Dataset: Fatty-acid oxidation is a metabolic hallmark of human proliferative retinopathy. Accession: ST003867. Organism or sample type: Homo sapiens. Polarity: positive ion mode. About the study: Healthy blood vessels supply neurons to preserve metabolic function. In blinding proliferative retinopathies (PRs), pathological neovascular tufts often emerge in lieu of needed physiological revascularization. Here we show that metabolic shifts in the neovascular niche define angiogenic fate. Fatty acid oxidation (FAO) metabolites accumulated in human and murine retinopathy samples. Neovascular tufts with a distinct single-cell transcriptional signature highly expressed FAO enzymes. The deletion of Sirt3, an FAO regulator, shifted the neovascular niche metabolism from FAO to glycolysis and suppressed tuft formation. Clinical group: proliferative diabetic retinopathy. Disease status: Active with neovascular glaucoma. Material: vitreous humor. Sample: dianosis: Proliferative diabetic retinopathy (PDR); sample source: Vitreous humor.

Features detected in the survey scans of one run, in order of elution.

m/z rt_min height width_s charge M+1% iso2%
85.076 1.50 4.2e5 3 - - -
110.071 1.50 1.3e5 3 - - -
429.318 1.51 2.4e5 3 1 22 -
214.084 1.54 1.0e5 23 - - -
214.085 1.55 1.2e5 10 - - -
85.076 1.57 2.3e5 2 - - -
307.096 1.57 1.4e5 3 - - -
794.723 1.58 3.6e5 5 1 56 -
780.708 1.58 2.5e5 5 1 53 -
792.707 1.58 2.5e5 5 1 54 -
796.739 1.58 2.0e5 5 1 60 17
766.692 1.58 1.9e5 5 1 46 -
768.708 1.58 1.7e5 5 1 59 15
778.692 1.58 1.2e5 5 1 50 -
782.724 1.58 1.7e5 5 1 66 19
674.556 1.58 1.3e5 5 1 39 -
684.613 1.58 1.2e5 5 1 53 -
764.676 1.58 1.1e5 4 1 55 -
754.692 1.58 1.0e5 4 1 61 -
740.676 1.58 1.0e5 5 1 55 -
752.676 1.58 9.5e4 5 1 57 -
698.255 1.59 1.4e5 5 1 63 45
369.351 1.60 1.1e6 5 1 29 3
646.525 1.60 1.7e5 5 1 43 -
656.582 1.60 1.6e5 5 1 45 -
772.273 1.60 9.7e4 5 - - -
758.221 1.61 2.4e5 4 1 65 49
624.236 1.61 2.3e5 4 1 53 -
367.336 1.61 1.5e5 6 1 32 -
572.488 1.61 1.3e5 5 - - -
628.551 1.61 1.2e5 4 1 46 -
551.503 1.61 1.1e5 7 1 37 -
515.413 1.62 6.9e5 4 1 27 -
684.203 1.62 6.3e5 4 1 60 35
776.232 1.62 4.8e5 4 1 65 43
532.439 1.62 3.6e5 4 1 38 -
564.429 1.62 3.3e5 4 1 36 -
714.587 1.62 1.1e5 5 1 49 -
600.520 1.62 1.0e5 5 1 34 -
784.526 1.62 1.0e5 2 1 69 -
